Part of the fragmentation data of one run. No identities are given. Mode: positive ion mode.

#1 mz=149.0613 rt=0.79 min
strong (>30%): 149.0614
medium (5-30%): 131.9299 105.0362 104.9559 86.9669 84.0425
weak (<5%): 133.9595 129.9544 128.9615 103.0402

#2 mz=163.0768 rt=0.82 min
strong (>30%): 163.0765 105.0349 84.9604
medium (5-30%): 139.9847 125.0366 107.9730 91.0514 84.0315
weak (<5%): 106.1383

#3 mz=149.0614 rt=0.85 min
strong (>30%): 149.0614
medium (5-30%): 105.0345
weak (<5%): 142.9542 133.8466 129.9587 122.0076 120.0873 106.0357 97.0832 75.0586

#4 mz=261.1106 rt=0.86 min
strong (>30%): 261.1112
medium (5-30%): 243.1633 234.8884 227.1677 225.1524 217.0054 207.1461 141.0969 99.0478 75.0620

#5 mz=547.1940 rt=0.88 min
strong (>30%): 337.1064
medium (5-30%): 339.1134 338.1071 233.0809
weak (<5%): 337.0516 234.0823

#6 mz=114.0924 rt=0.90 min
strong (>30%): 114.0921
medium (5-30%): 97.0636 96.0836

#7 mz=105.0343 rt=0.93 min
strong (>30%): 105.0343
medium (5-30%): 102.3792 96.1239

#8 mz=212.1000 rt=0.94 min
strong (>30%): 149.0616 105.0354
medium (5-30%): 150.0636 99.0438
weak (<5%): 195.1254 119.0939 109.1015 106.0361 105.9806 95.0898

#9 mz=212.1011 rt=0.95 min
strong (>30%): 149.0615 105.0352
medium (5-30%): 150.0645
weak (<5%): 195.1270 195.1013 116.0012 106.0376 104.9069 99.0431 80.0881

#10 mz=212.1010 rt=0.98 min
strong (>30%): 149.0616
medium (5-30%): 150.0636 106.0394 105.0347
weak (<5%): 108.0886

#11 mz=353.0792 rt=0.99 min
strong (>30%): 353.0812 351.2121 293.1459 284.0787 267.1605 168.1064 163.9264 144.1426 118.0937 105.0352

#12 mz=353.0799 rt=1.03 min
strong (>30%): 351.2126 335.2432 334.2976 317.2148 285.0646 210.0516 197.1223 183.1426 166.0098 114.0908

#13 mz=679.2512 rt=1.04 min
strong (>30%): 366.1398 365.1373 337.1048
medium (5-30%): 389.0560 367.1494 338.1087 283.0275 267.1637 160.9923 150.0661

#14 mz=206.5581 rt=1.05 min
strong (>30%): 195.0428 189.1164 186.0947 181.0395 162.0002 157.0467 125.0987 121.1024 105.0340 101.9713

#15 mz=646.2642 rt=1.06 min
strong (>30%): 337.1071 315.1230 149.0607
medium (5-30%): 338.1319 333.1591 332.1486 316.1242 211.0639 150.0603 149.0912

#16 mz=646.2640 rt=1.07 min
strong (>30%): 337.1058 315.1232 149.0607
medium (5-30%): 338.1131 333.1631 332.1504 316.1258 150.0629
weak (<5%): 365.1415 337.1935

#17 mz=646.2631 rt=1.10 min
strong (>30%): 337.1072 332.1496 315.1263 149.0605
medium (5-30%): 517.0401 319.0295 316.1281 254.9821 139.9189 105.0368

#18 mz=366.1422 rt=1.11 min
strong (>30%): 366.1458 282.0823 277.1859 261.0648 255.1535 234.0881 211.1134 181.1736 168.0808 160.9926

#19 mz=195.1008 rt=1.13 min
strong (>30%): 195.0986 177.1372 177.1107 154.9662 150.0980 136.0775 133.0911 130.9851 123.0815 85.0284

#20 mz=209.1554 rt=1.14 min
strong (>30%): 149.0613 105.0347
weak (<5%): 209.1534 142.9995 134.0560 133.1026 119.0933 111.0810 104.9945 80.0703

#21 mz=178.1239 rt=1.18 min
strong (>30%): 178.1259 119.0506
medium (5-30%): 161.1590 159.1064 158.9710 149.0186 140.9790 136.0776 128.9568 107.0866

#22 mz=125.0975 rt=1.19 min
strong (>30%): 125.0981 102.9716 97.0637 97.0050 84.9635 76.0210

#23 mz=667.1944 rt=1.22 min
strong (>30%): 585.6250 447.1170 419.0235 387.1572 366.1412 354.0820 353.0808 337.1206 267.8858
medium (5-30%): 233.0824

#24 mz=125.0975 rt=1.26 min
strong (>30%): 125.0967 108.0288 106.9633 102.9696 97.9884 97.0657 97.0403

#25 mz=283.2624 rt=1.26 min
strong (>30%): 266.1807 265.1568 225.2348 217.0790 215.0307 165.0919 153.1300 145.0181 112.1290 111.0790

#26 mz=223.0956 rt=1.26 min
strong (>30%): 223.0940 212.0880 205.1286 182.9950 181.0785 167.1004 141.9527 141.0948 125.0945 121.0261

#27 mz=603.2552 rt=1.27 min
strong (>30%): 463.1729 455.1055 447.1089 365.1385 347.0216 339.9738 337.1756 337.1012 319.0652 262.1131

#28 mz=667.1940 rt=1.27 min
strong (>30%): 562.0646 355.0740 354.0880 353.1624 353.0804 352.1214 337.1101 309.1794 209.0448 105.0354

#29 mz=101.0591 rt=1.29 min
strong (>30%): 101.0821 101.0617 100.9902 100.1092 100.0744 100.0316

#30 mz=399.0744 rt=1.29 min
strong (>30%): 281.0482 267.0518 261.1419 255.0392 237.1057 193.1074 187.0344 179.0043 149.0588 105.0312

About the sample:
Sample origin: Homo sapiens
Acquired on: maXis
Preparation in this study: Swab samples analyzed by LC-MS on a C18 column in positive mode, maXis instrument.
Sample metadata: method: C18 column, positive mode, maXis; material: skin swab, navel
Data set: Surferbiome London
MassIVE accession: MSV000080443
